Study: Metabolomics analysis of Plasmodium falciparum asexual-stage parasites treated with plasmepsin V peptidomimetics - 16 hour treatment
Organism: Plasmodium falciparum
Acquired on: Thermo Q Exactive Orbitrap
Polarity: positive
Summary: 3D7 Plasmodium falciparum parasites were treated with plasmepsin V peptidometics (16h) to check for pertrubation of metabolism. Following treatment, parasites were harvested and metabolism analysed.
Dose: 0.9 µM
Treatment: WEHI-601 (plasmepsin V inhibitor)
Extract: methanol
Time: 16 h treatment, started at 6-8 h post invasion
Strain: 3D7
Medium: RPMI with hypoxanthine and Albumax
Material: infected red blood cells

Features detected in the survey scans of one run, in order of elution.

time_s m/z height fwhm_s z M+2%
652 132.142 4.2e4 7 - -
652 387.249 4.1e4 6 - -
652 366.012 4.0e4 10 - -
652 617.958 4.0e4 5 - -
652 648.956 4.0e4 7 - -
652 132.064 3.6e4 18 - -
653 751.374 5.8e4 9 - -
653 260.124 5.1e4 9 - -
653 163.133 4.4e4 5 - -
653 950.338 4.3e4 9 - -
653 139.050 4.3e4 13 - -
654 384.187 9.2e4 14 - -
654 614.411 6.2e4 9 - -
654 824.365 5.8e4 8 - -
655 209.165 1.1e5 169 - -
655 184.072 8.7e4 17 - -
656 214.082 1.4e5 14 - -
656 677.210 9.9e4 45 - -
656 300.204 9.8e4 19 - -
656 227.199 5.8e4 8 - -
656 159.149 5.6e4 10 - -
656 327.008 5.3e4 13 - -
656 393.311 4.5e4 18 - -
656 132.964 4.2e4 10 - -
656 990.754 3.9e4 12 - -
657 173.042 1.6e5 12 - -
657 212.056 1.1e5 5 - -
657 212.068 7.1e4 8 - -
657 622.352 6.8e4 14 - -
657 453.409 6.2e4 12 - -
657 236.180 4.5e4 13 - -
657 979.766 3.2e4 7 - -
658 663.847 9.1e4 20 - -
658 895.783 5.5e4 12 - -
658 340.315 4.6e4 10 - -
658 213.123 4.3e4 17 - -
658 137.068 3.5e4 7 - -
658 685.828 6.2e4 14 - -
658 906.773 5.3e4 25 - -
658 184.064 4.4e4 12 - -
658 612.836 4.4e4 11 - -
658 213.178 3.9e4 6 - -
658 207.124 3.6e4 15 - -
658 298.114 3.4e4 12 - -
659 694.847 1.3e5 66 - -
659 842.800 9.2e4 25 - -
659 853.791 7.7e4 13 - -
659 1052.756 6.5e4 15 - -
659 769.809 6.4e4 11 - -
659 251.164 5.9e4 11 - -
659 166.975 5.4e4 13 - -
659 957.781 5.3e4 4 - -
659 1021.756 5.0e4 6 - -
659 212.015 4.3e4 7 - -
659 475.872 4.0e4 7 - -
659 498.401 3.8e4 6 - -
660 716.829 2.5e5 45 - -
660 674.836 1.1e5 17 - -
660 1010.764 6.1e4 13 - -
660 160.097 6.1e4 22 - -
660 727.818 5.8e4 16 - -
660 937.773 4.5e4 13 - -
660 247.092 4.0e4 9 - -
661 968.773 8.7e4 20 - -
661 946.791 7.2e4 10 - -
661 926.783 7.1e4 14 - -
661 676.809 5.6e4 16 - -
661 412.795 3.3e4 5 - -
662 758.819 1.2e5 16 - -
662 747.828 1.1e5 21 - -
662 873.798 6.7e4 11 - -
662 456.351 6.0e4 14 - -
662 559.856 5.1e4 9 - -
662 759.318 4.3e4 8 - -
663 800.810 1.7e5 51 - -
663 705.836 1.1e5 21 - -
663 413.859 8.9e4 22 - -
663 590.854 8.7e4 22 - -
663 862.809 6.5e4 28 - -
663 289.158 4.4e4 9 - -
663 675.338 4.3e4 12 - -
663 296.051 3.3e4 15 - -
664 212.129 1.1e5 8 - -
664 1030.772 8.4e4 10 - -
664 340.328 7.8e4 8 - -
664 658.773 6.8e4 32 - -
664 413.790 6.7e4 10 - -
664 195.065 5.4e4 20 - -
664 1136.739 4.4e4 10 - -
664 227.131 4.0e4 7 - -
664 453.449 3.7e4 7 - -
665 884.792 1.3e5 48 - -
665 424.864 1.1e5 57 - -
665 570.847 9.6e4 70 - -
665 831.810 7.8e4 15 - -
665 811.802 5.6e4 15 - -
665 707.375 5.4e4 6 - -
665 822.792 5.3e4 50 - -
665 530.828 4.5e4 31 - -
666 537.873 6.7e4 14 - -
